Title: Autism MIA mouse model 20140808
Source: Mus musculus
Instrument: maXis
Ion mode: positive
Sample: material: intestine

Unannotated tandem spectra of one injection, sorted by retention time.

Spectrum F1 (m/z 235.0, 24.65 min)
85.8 ... 37 / 136.5 ... 43 / 175.2 ... 36 / 189.0 ... 47 / 190.9 ... 37 / 195.0 ... 36 / 201.0 ... 100 / 201.1 ... 43 / 203.1 ... 38 / 203.4 ... 42 / 209.4 ... 53 / 219.0 ... 38 / 235.0 ... 55 / 235.0 ... 39

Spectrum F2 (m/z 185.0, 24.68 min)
78.0 ... 42 / 98.0 ... 42 / 101.9 ... 65 / 116.0 ... 44 / 125.5 ... 45 / 127.0 ... 37 / 131.5 ... 37 / 134.0 ... 100 / 134.5 ... 37 / 144.0 ... 47 / 155.0 ... 42 / 173.0 ... 37 / 175.0 ... 46 / 185.0 ... 63

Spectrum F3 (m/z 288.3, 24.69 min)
205.9 ... 36 / 222.9 ... 43 / 225.0 ... 33 / 226.0 ... 40 / 235.5 ... 36 / 238.9 ... 37 / 245.9 ... 40 / 262.4 ... 43 / 265.9 ... 41 / 268.3 ... 56 / 277.1 ... 34 / 277.6 ... 37 / 283.4 ... 37 / 288.3 ... 100

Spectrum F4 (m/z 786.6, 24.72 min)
166.1 ... 28 / 184.1 ... 100 / 185.1 ... 33 / 224.1 ... 25 / 542.3 ... 25 / 558.8 ... 30 / 602.8 ... 44 / 605.7 ... 33 / 624.8 ... 34 / 642.9 ... 33 / 653.4 ... 36 / 783.7 ... 26 / 786.6 ... 49 / 786.7 ... 27

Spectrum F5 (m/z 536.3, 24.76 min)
73.6 ... 30 / 105.1 ... 34 / 148.0 ... 31 / 255.2 ... 54 / 297.3 ... 29 / 365.3 ... 51 / 373.9 ... 33 / 386.1 ... 34 / 429.3 ... 34 / 486.3 ... 43 / 504.4 ... 49 / 514.8 ... 31 / 518.2 ... 45 / 522.4 ... 100

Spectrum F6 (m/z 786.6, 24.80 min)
147.0 ... 30 / 184.1 ... 100 / 516.2 ... 20 / 596.5 ... 23 / 596.8 ... 28 / 600.5 ... 21 / 729.5 ... 24 / 735.4 ... 35 / 750.2 ... 27 / 755.7 ... 29 / 782.8 ... 24 / 784.8 ... 19 / 786.6 ... 29 / 786.6 ... 44

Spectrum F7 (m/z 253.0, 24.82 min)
135.1 ... 42 / 198.9 ... 89 / 208.2 ... 42 / 216.9 ... 76 / 217.9 ... 41 / 220.0 ... 43 / 222.0 ... 41 / 224.4 ... 47 / 229.9 ... 42 / 231.9 ... 47 / 235.0 ... 76 / 236.0 ... 41 / 240.4 ... 40 / 253.0 ... 100

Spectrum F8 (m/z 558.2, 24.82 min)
135.1 ... 84 / 223.9 ... 66 / 288.4 ... 61 / 297.1 ... 67 / 419.3 ... 75 / 421.8 ... 92 / 427.1 ... 84 / 478.3 ... 82 / 539.3 ... 84 / 540.3 ... 100 / 552.2 ... 79 / 556.2 ... 61 / 558.2 ... 67 / 558.3 ... 71

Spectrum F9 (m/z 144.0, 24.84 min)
86.9 ... 40 / 89.0 ... 35 / 104.0 ... 79 / 107.0 ... 45 / 116.0 ... 44 / 116.5 ... 46 / 122.0 ... 100 / 123.0 ... 35 / 125.0 ... 39 / 125.5 ... 45 / 126.0 ... 33 / 132.0 ... 78 / 134.0 ... 37 / 134.5 ... 53

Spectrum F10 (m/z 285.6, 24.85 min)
195.9 ... 45 / 224.1 ... 52 / 225.1 ... 44 / 228.9 ... 71 / 263.1 ... 43 / 263.3 ... 48 / 268.1 ... 43 / 268.3 ... 100 / 269.3 ... 46 / 270.4 ... 90 / 270.9 ... 70 / 272.4 ... 43 / 273.1 ... 46 / 276.9 ... 47

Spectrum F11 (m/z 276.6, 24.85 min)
85.3 ... 30 / 163.9 ... 29 / 173.6 ... 43 / 193.1 ... 38 / 199.0 ... 45 / 212.9 ... 32 / 217.0 ... 50 / 226.1 ... 31 / 229.1 ... 30 / 234.9 ... 100 / 236.9 ... 31 / 248.5 ... 37 / 253.0 ... 29 / 271.7 ... 35

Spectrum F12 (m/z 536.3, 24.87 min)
148.0 ... 53 / 213.2 ... 30 / 341.2 ... 27 / 389.5 ... 31 / 393.3 ... 31 / 411.2 ... 54 / 420.8 ... 27 / 426.6 ... 31 / 504.3 ... 54 / 518.3 ... 100 / 519.3 ... 31 / 522.3 ... 33 / 536.3 ... 99 / 536.3 ... 38

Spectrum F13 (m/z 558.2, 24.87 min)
176.3 ... 29 / 313.3 ... 33 / 381.3 ... 30 / 420.9 ... 31 / 422.5 ... 33 / 437.3 ... 30 / 458.1 ... 44 / 462.9 ... 31 / 514.8 ... 41 / 516.8 ... 33 / 523.7 ... 37 / 552.2 ... 30 / 555.2 ... 33 / 558.2 ... 100

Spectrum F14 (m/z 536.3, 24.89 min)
148.0 ... 32 / 341.3 ... 15 / 350.9 ... 17 / 365.3 ... 16 / 393.2 ... 18 / 469.8 ... 20 / 481.1 ... 16 / 497.3 ... 18 / 518.1 ... 16 / 518.3 ... 99 / 519.3 ... 21 / 520.3 ... 27 / 521.0 ... 17 / 536.3 ... 100

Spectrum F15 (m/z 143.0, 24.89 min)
67.0 ... 43 / 90.5 ... 43 / 104.0 ... 72 / 116.9 ... 38 / 122.0 ... 100 / 122.0 ... 32 / 122.0 ... 43 / 126.0 ... 22 / 132.0 ... 39 / 132.0 ... 17 / 134.9 ... 35 / 141.0 ... 29 / 143.0 ... 36

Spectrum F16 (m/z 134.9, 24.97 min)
99.0 ... 98 / 107.0 ... 100 / 116.0 ... 74 / 118.1 ... 9 / 125.0 ... 80 / 134.9 ... 71 / 135.1 ... 86

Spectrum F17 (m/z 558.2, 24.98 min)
369.9 ... 35 / 413.3 ... 41 / 433.8 ... 35 / 453.8 ... 39 / 465.8 ... 43 / 471.2 ... 44 / 504.0 ... 38 / 505.8 ... 55 / 517.2 ... 36 / 520.5 ... 43 / 528.8 ... 37 / 533.5 ... 43 / 558.2 ... 100 / 558.3 ... 36

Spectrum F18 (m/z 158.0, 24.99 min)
80.9 ... 28 / 98.5 ... 31 / 107.0 ... 28 / 116.0 ... 81 / 117.0 ... 37 / 121.0 ... 32 / 125.0 ... 30 / 125.0 ... 28 / 134.0 ... 100 / 134.5 ... 28 / 143.0 ... 57 / 143.5 ... 36 / 144.0 ... 34 / 158.0 ... 34

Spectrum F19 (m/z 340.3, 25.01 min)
184.1 ... 22 / 211.1 ... 25 / 233.0 ... 27 / 240.2 ... 100 / 275.2 ... 26 / 288.6 ... 28 / 297.1 ... 27 / 297.9 ... 23 / 299.9 ... 25 / 313.4 ... 27 / 314.6 ... 27 / 318.7 ... 24 / 328.1 ... 24 / 340.3 ... 69

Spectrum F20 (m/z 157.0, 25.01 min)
98.3 ... 34 / 107.0 ... 28 / 114.0 ... 25 / 114.5 ... 25 / 116.0 ... 62 / 120.1 ... 27 / 125.0 ... 23 / 125.5 ... 29 / 125.5 ... 32 / 134.0 ... 32 / 134.0 ... 100 / 135.0 ... 27 / 143.0 ... 49 / 144.0 ... 24

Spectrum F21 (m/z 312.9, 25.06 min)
163.6 ... 38 / 218.1 ... 49 / 222.6 ... 45 / 233.7 ... 41 / 245.9 ... 39 / 258.9 ... 61 / 267.9 ... 46 / 272.5 ... 39 / 282.9 ... 42 / 283.5 ... 38 / 294.6 ... 47 / 294.9 ... 100 / 302.7 ... 38 / 312.9 ... 38

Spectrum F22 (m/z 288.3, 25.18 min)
109.1 ... 58 / 125.8 ... 62 / 174.0 ... 75 / 194.9 ... 75 / 198.9 ... 82 / 211.9 ... 67 / 218.9 ... 100 / 240.9 ... 73 / 255.8 ... 58 / 259.6 ... 75 / 261.9 ... 64 / 264.9 ... 66 / 269.9 ... 82 / 288.3 ... 59

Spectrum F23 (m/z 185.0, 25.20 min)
89.0 ... 34 / 108.0 ... 39 / 115.0 ... 52 / 116.0 ... 73 / 117.0 ... 35 / 125.0 ... 100 / 134.0 ... 93 / 134.5 ... 47 / 136.0 ... 33 / 143.0 ... 34 / 144.0 ... 82 / 160.7 ... 35 / 173.0 ... 51 / 176.0 ... 41

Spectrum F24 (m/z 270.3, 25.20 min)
116.9 ... 27 / 126.5 ... 26 / 183.5 ... 36 / 209.1 ... 33 / 227.1 ... 25 / 234.9 ... 25 / 240.8 ... 27 / 245.9 ... 29 / 248.9 ... 36 / 252.3 ... 32 / 255.4 ... 31 / 256.1 ... 36 / 268.3 ... 31 / 270.3 ... 100

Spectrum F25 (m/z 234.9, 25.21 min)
79.2 ... 35 / 164.8 ... 36 / 193.0 ... 39 / 196.9 ... 32 / 200.0 ... 34 / 202.0 ... 32 / 202.5 ... 38 / 210.0 ... 40 / 212.9 ... 33 / 214.5 ... 35 / 230.9 ... 34 / 231.9 ... 43 / 232.9 ... 31 / 235.0 ... 100

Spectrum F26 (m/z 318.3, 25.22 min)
198.0 ... 40 / 230.9 ... 26 / 234.4 ... 24 / 243.9 ... 28 / 260.5 ... 29 / 263.4 ... 28 / 264.4 ... 26 / 270.5 ... 26 / 278.6 ... 26 / 294.1 ... 25 / 294.6 ... 32 / 311.6 ... 27 / 316.3 ... 98 / 318.3 ... 100

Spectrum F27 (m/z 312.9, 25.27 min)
92.8 ... 79 / 180.1 ... 79 / 230.9 ... 79 / 247.1 ... 79 / 250.9 ... 73 / 260.9 ... 90 / 261.9 ... 100 / 269.9 ... 81 / 276.3 ... 95 / 276.9 ... 73 / 283.6 ... 77 / 294.9 ... 97 / 300.9 ... 82 / 302.6 ... 77

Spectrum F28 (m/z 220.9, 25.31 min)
51.7 ... 54 / 73.1 ... 52 / 134.0 ... 44 / 134.9 ... 100 / 155.0 ... 47 / 162.9 ... 39 / 163.9 ... 55 / 167.6 ... 45 / 189.9 ... 49 / 196.5 ... 42 / 199.0 ... 40 / 199.5 ... 47 / 207.4 ... 40 / 209.9 ... 41

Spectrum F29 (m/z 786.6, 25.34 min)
95.4 ... 27 / 135.5 ... 23 / 184.1 ... 100 / 583.3 ... 31 / 606.5 ... 46 / 628.8 ... 27 / 662.0 ... 34 / 685.2 ... 25 / 691.5 ... 24 / 728.7 ... 24 / 743.9 ... 24 / 758.2 ... 25 / 784.6 ... 32 / 786.6 ... 38

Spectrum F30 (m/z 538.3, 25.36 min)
126.5 ... 32 / 148.0 ... 68 / 413.3 ... 56 / 413.3 ... 36 / 414.3 ... 36 / 435.9 ... 33 / 450.1 ... 35 / 500.3 ... 35 / 502.3 ... 37 / 507.5 ... 32 / 518.2 ... 44 / 520.3 ... 62 / 528.5 ... 33 / 538.3 ... 100
